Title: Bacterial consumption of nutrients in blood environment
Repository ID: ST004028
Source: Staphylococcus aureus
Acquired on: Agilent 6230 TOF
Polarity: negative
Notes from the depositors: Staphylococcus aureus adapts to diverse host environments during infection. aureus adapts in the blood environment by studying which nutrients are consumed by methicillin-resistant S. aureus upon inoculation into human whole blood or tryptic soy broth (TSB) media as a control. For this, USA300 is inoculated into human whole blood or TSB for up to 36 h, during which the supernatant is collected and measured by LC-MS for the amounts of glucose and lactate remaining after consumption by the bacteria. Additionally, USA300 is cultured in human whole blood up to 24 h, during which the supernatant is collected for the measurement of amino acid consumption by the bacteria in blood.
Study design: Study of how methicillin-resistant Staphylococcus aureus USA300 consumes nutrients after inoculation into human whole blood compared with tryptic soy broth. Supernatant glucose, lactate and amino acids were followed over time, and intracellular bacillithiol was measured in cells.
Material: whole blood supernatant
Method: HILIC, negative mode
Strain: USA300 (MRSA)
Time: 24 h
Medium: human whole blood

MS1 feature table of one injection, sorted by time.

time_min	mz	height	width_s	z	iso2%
20.85	498.837	5.9e3	36	-	-
20.87	289.941	1.0e4	88	-	-
20.89	294.902	1.2e4	196	-	-
20.89	211.951	1.0e4	7	-	-
20.92	354.926	9.7e3	7	-	-
20.94	476.855	6.7e3	13	-	-
20.94	443.898	6.6e3	190	-	-
20.94	338.901	6.4e3	7	-	-
20.95	236.945	7.8e3	41	-	-
20.95	116.957	7.3e3	10	-	-
20.99	534.856	7.9e3	14	-	-
20.99	524.826	7.2e3	76	-	-
20.99	380.890	6.2e3	13	-	-
21.02	362.886	2.0e4	280	-	-
21.02	196.943	1.3e4	10	-	-
21.04	290.935	1.1e4	20	-	-
21.04	214.025	7.5e3	346	-	-
21.04	268.971	6.5e3	9	-	-
21.04	482.848	5.9e3	29	-	-
21.05	211.956	1.1e4	12	-	-
21.05	522.829	9.6e3	81	-	-
21.05	198.964	7.3e3	75	-	-
21.07	484.875	6.6e3	6	-	-
21.07	514.840	6.2e3	13	-	-
21.09	420.843	6.6e3	9	-	-
21.09	552.855	6.3e3	23	-	-
21.10	336.923	7.4e3	16	-	-
21.12	500.856	6.5e3	17	-	-
21.12	548.842	6.1e3	14	-	-
21.12	299.935	6.0e3	22	-	-
21.14	258.922	8.7e3	42	-	-
21.15	422.857	8.6e3	89	-	-
21.17	284.940	1.1e4	26	-	-
21.17	506.873	9.9e3	6	-	-
21.19	338.901	7.0e3	49	-	-
21.20	444.885	8.9e3	149	-	-
21.20	534.864	8.6e3	25	-	-
21.22	90.136	1.4e4	14	-	-
21.24	490.882	1.2e4	365	-	-
21.24	250.957	7.6e3	13	-	-
21.25	335.930	9.3e3	11	-	-
21.25	276.923	9.3e3	113	-	-
21.25	454.862	8.3e3	12	-	-
21.25	498.839	6.2e3	14	-	-
21.25	466.868	6.1e3	12	-	-
21.25	538.827	5.9e3	53	-	-
21.27	505.882	8.7e3	141	-	-
21.29	440.876	1.0e4	183	-	-
21.29	360.895	8.3e3	29	-	-
21.32	582.851	8.2e3	23	-	-
21.32	448.861	6.8e3	94	-	-
21.34	446.873	8.3e3	66	-	-
21.34	299.934	6.9e3	36	-	-
21.35	196.940	1.4e4	30	-	-
21.35	222.950	6.5e3	28	-	-
21.35	568.848	6.4e3	29	-	-
21.35	268.973	5.9e3	11	-	-
21.37	336.924	7.7e3	20	-	-
21.39	116.956	8.7e3	49	-	-
21.39	284.946	8.1e3	6	-	-
21.39	466.875	7.0e3	31	-	-
21.40	354.921	1.0e4	61	-	-
21.40	413.911	6.3e3	16	-	-
21.42	524.822	7.2e3	34	-	-
21.44	446.870	8.3e3	34	-	-
21.44	544.835	6.1e3	104	-	-
21.47	538.819	6.1e3	8	-	-
21.49	90.140	1.3e4	19	-	-
21.49	111.875	1.2e4	8	-	-
21.50	582.842	7.6e3	8	-	-
21.50	420.856	6.3e3	7	-	-
21.50	526.830	6.1e3	34	-	-
21.52	454.869	9.3e3	16	-	-
21.52	236.949	8.0e3	23	-	-
21.52	63.985	6.9e3	199	-	-
21.52	137.006	6.0e3	56	-	-
21.55	534.866	9.4e3	12	-	-
21.59	212.956	1.5e4	89	-	-
21.60	464.849	7.4e3	7	-	-
21.60	268.972	6.9e3	19	-	-
21.62	308.925	9.1e3	174	-	-
21.62	420.850	7.9e3	6	-	-
21.62	200.938	6.2e3	39	-	-
21.62	246.943	6.1e3	14	-	-
21.64	128.975	1.5e4	89	-	-
21.64	530.829	8.8e3	322	-	-
21.64	358.904	6.8e3	7	-	-
21.64	380.900	6.2e3	14	-	-
21.67	90.132	1.3e4	18	-	-
21.67	352.917	1.0e4	42	-	-
21.67	360.888	8.2e3	21	-	-
21.67	532.837	8.0e3	144	-	-
21.67	484.872	7.8e3	31	-	-
21.67	500.850	7.4e3	39	-	-
21.67	413.908	6.0e3	23	-	-
21.69	116.952	6.6e3	7	-	-
21.69	360.982	6.1e3	121	-	-
21.70	306.927	6.9e3	28	-	-
21.72	211.952	1.1e4	20	-	-
21.72	335.930	9.4e3	20	-	-
